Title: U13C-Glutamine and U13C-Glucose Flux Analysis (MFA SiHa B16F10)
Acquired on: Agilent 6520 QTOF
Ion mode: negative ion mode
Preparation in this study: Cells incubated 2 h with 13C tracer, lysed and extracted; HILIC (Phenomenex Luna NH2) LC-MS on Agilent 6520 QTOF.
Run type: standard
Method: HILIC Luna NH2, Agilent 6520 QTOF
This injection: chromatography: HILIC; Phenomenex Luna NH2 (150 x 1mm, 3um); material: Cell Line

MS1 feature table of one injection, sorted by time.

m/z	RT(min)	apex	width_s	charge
261.125	1.90	8.5e2	14	-
423.097	1.90	8.3e2	14	-
465.155	1.90	8.0e2	10	-
306.064	1.90	7.2e2	15	-
285.047	1.92	1.5e3	108	-
232.062	1.92	8.4e2	19	-
391.123	1.92	8.1e2	8	-
373.122	1.92	8.1e2	14	-
310.901	1.93	1.5e3	22	1
361.190	1.93	1.4e3	24	-
404.232	1.93	1.1e3	26	-
449.282	1.93	1.1e3	11	-
277.121	1.93	9.8e2	19	-
353.142	1.93	8.7e2	15	-
390.132	1.93	8.4e2	18	-
377.186	1.93	8.4e2	14	-
199.170	1.93	7.7e2	10	-
402.997	1.93	7.4e2	18	-
389.120	1.95	1.6e3	12	-
475.298	1.95	1.5e3	30	-
288.909	1.95	1.4e3	79	-
288.068	1.95	1.4e3	22	-
334.140	1.95	1.2e3	12	-
312.987	1.95	8.3e2	26	-
643.363	1.95	8.3e2	8	-
393.151	1.95	8.1e2	13	-
327.020	1.97	1.4e3	14	-
422.116	1.97	9.0e2	8	-
290.066	1.97	8.4e2	19	-
434.286	1.97	7.4e2	32	-
233.926	1.98	1.7e3	23	-
234.924	1.98	1.3e3	23	-
61.990	1.98	1.0e3	13	-
457.286	1.98	7.5e2	10	-
210.931	2.00	1.3e3	17	-
448.267	2.00	1.1e3	18	-
122.968	2.00	7.6e2	33	-
699.392	2.00	7.6e2	14	-
263.107	2.02	8.3e2	17	-
319.151	2.02	8.2e2	12	-
364.889	2.02	7.5e2	15	-
196.995	2.02	7.5e2	29	-
134.972	2.03	1.2e3	28	-
449.288	2.03	1.2e3	16	-
176.982	2.05	1.5e3	28	-
98.953	2.05	1.0e3	35	-
607.381	2.05	9.8e2	16	-
250.074	2.05	9.3e2	18	-
235.110	2.05	7.6e2	18	-
389.126	2.07	1.0e3	11	-
334.146	2.07	9.7e2	12	-
353.149	2.07	8.9e2	9	-
529.286	2.07	7.7e2	17	-
581.357	2.07	7.2e2	17	-
318.147	2.08	1.1e3	14	-
306.070	2.08	9.1e2	9	-
443.138	2.10	7.5e2	14	-
246.942	2.12	1.1e3	8	-
463.276	2.12	1.0e3	11	-
494.291	2.12	8.4e2	11	-
418.251	2.12	7.5e2	12	-
267.111	2.12	7.2e2	9	-
432.263	2.13	1.4e3	32	-
261.127	2.13	1.0e3	33	-
465.170	2.13	9.7e2	9	-
519.326	2.13	7.9e2	9	-
473.288	2.15	1.4e3	32	-
461.287	2.17	1.5e3	34	-
447.272	2.17	1.4e3	36	-
304.168	2.18	1.1e3	29	-
291.103	2.18	8.6e2	6	-
363.200	2.18	7.5e2	24	-
402.313	2.20	1.1e3	9	-
459.303	2.22	1.3e3	23	-
274.052	2.22	1.0e3	6	-
390.250	2.22	9.0e2	18	-
585.342	2.23	1.5e3	26	1
463.283	2.23	8.8e2	6	-
235.114	2.23	8.7e2	33	-
655.425	2.23	8.6e2	7	-
448.259	2.23	8.4e2	8	-
417.267	2.23	8.2e2	8	-
347.208	2.23	8.0e2	31	-
471.273	2.23	7.5e2	14	-
420.241	2.23	7.2e2	15	-
192.069	2.25	1.5e3	41	-
449.284	2.25	1.1e3	15	-
246.941	2.25	8.9e2	11	-
414.250	2.25	8.8e2	14	-
176.928	2.25	7.6e2	17	-
361.188	2.27	1.1e3	9	-
457.293	2.27	9.3e2	21	-
285.045	2.27	8.4e2	6	-
404.303	2.28	9.1e2	13	-
643.365	2.28	8.0e2	9	-
367.227	2.30	1.2e3	11	-
655.417	2.30	9.4e2	6	-
289.061	2.30	9.3e2	9	-
120.040	2.30	9.0e2	9	-
223.132	2.30	8.5e2	13	-
